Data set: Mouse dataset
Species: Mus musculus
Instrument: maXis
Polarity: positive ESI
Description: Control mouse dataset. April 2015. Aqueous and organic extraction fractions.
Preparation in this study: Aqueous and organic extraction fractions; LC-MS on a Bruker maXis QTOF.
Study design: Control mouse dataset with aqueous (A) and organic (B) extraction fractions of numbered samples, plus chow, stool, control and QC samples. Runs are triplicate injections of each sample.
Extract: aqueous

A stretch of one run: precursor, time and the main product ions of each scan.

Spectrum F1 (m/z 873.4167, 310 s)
126.0217:12 129.1044:11 136.0734:14 183.1488:12 185.1289:16 187.1072:16 201.1216:16 202.1294:12 215.1393:48 231.0596:11 256.1648:14 273.0740:14 388.0947:57 389.0969:22 473.1877:22 474.1830:11 480.2756:36 481.2815:16 484.2451:11 486.2393:12 501.1777:78 538.2750:23 563.2395:14 572.2180:100 573.2156:32 643.2540:64 644.2603:17 756.3322:17

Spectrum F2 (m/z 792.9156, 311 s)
120.0794:11 126.0213:35 148.0025:12 159.1143:14 161.1275:12 208.0604:11 215.1354:17 241.1609:11 337.2503:32 355.2619:22 462.2676:65 463.2693:20 480.2746:100 481.2782:26 482.2711:12 498.2819:16 500.2086:48 501.2219:18 502.2463:13 518.2230:51 520.2291:16 520.2653:12 520.2810:17 536.2301:36 537.2317:12 538.2801:27 539.2891:12 643.2382:11

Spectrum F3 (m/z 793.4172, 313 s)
120.0826:19 126.0219:22 129.1056:17 148.0021:24 159.1147:16 199.1493:17 201.1189:19 211.1118:25 215.1383:20 219.1321:17 337.2461:26 338.2564:22 355.2624:36 462.2659:100 463.2697:29 480.2753:83 481.2794:59 498.2911:17 500.2152:52 501.2140:26 502.2596:29 518.2238:64 519.2291:21 520.2742:22 536.2427:52 537.2372:32 538.2791:41 552.2333:16

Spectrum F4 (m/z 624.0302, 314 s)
477.9873:4 540.0056:10 558.0162:4 622.0286:100

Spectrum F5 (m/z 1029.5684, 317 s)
126.0206:12 335.2351:14 336.2401:5 337.2515:9 353.2464:8 354.2502:5 355.2641:7 371.2567:7 460.2501:29 461.2534:8 462.2652:32 463.2660:7 478.2594:41 479.2656:13 480.2746:96 481.2779:30 482.2810:6 496.2700:100 497.2729:31 498.2809:26 499.2841:5 514.2816:33 515.2825:14 516.2847:10

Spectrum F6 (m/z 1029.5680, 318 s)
126.0221:17 161.1322:4 201.1277:4 335.2386:13 336.2400:4 337.2494:10 353.2451:10 355.2620:8 460.2496:15 461.2557:5 462.2650:42 463.2626:6 464.2750:5 478.2592:39 479.2617:13 480.2770:100 481.2790:24 482.2727:8 496.2700:90 497.2725:28 498.2807:24 499.2873:4 514.2775:26 515.2795:12 516.2871:5 855.1316:5

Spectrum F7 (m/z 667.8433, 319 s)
101.0727:20 110.0688:22 120.0793:32 121.0807:20 129.1017:24 136.0728:26 163.1033:19 185.0969:25 187.1454:34 201.1241:33 215.1407:34 223.1058:100 226.1181:22 227.1009:18 229.1578:18 233.1464:32 244.0940:18 244.1381:21 251.1000:58 267.2027:19 287.1356:19 380.1440:41 398.1673:72 426.1874:21 495.2362:19 497.2324:31 542.3034:19 622.0306:44

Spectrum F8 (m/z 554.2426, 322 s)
126.0187:4 129.1029:6 136.0756:6 143.1160:4 173.1242:6 175.1173:5 197.1651:4 213.0842:6 253.1593:5 257.1203:4 344.1284:12 387.1898:5 503.2314:4 518.2241:11 520.2308:5 522.2205:4 524.2308:5 527.7460:4 534.2142:17 535.2182:7 536.2278:31 537.2304:9 543.7219:5 545.2346:6 552.2271:100 552.3356:5 554.2411:97

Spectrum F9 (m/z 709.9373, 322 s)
120.0791:30 147.1109:19 186.1246:40 201.1237:26 203.0985:19 212.0992:36 214.1178:100 226.1553:28 229.1229:27 240.0975:35 242.1511:28 244.1653:84 258.1040:40 263.1344:20 288.1600:20 299.1708:25 299.2070:42 325.1865:43 327.2039:39 357.1873:20 359.1641:24 412.2522:23 453.2454:22 496.2969:21 524.2814:39 546.8390:55 547.3446:48 624.3342:19

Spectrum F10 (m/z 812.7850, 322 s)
101.0699:30 120.0810:61 129.1031:38 136.0778:42 183.1457:28 201.1227:36 213.1589:43 215.1369:32 226.1151:29 229.1172:44 301.1464:32 327.1932:30 328.1850:32 357.1810:33 370.2106:41 371.2049:30 383.7268:29 478.2566:36 486.2651:51 518.2363:35 536.2406:35 551.2809:32 554.2375:51 556.2768:38 626.3752:28 633.7100:27 699.3677:29 812.7867:100

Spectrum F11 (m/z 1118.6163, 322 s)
129.1019:9 195.1171:10 229.1166:11 256.1346:10 263.1367:11 284.1343:22 326.2407:21 342.1977:10 385.1841:20 397.3155:10 425.3106:31 460.2346:9 475.2927:13 489.2997:16 513.2448:15 531.2534:100 532.2559:24 533.2672:11 560.3825:11 588.3695:20 589.3688:14 694.3154:26 695.3130:25 860.4093:12 873.4894:10 972.5537:19 973.5833:10 1118.6212:45

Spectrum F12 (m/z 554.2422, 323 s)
110.0710:7 120.0811:5 129.1008:5 130.0611:4 159.0900:9 185.1665:13 199.1049:5 210.1617:4 215.1010:5 226.1219:4 233.1688:5 347.1724:5 392.2059:6 500.2122:6 501.2170:5 506.2212:7 511.2189:4 518.2208:10 524.2266:4 534.2166:23 535.2150:15 536.2357:28 537.2376:13 538.2305:10 541.1871:4 544.2347:6 552.2272:100 554.2427:99
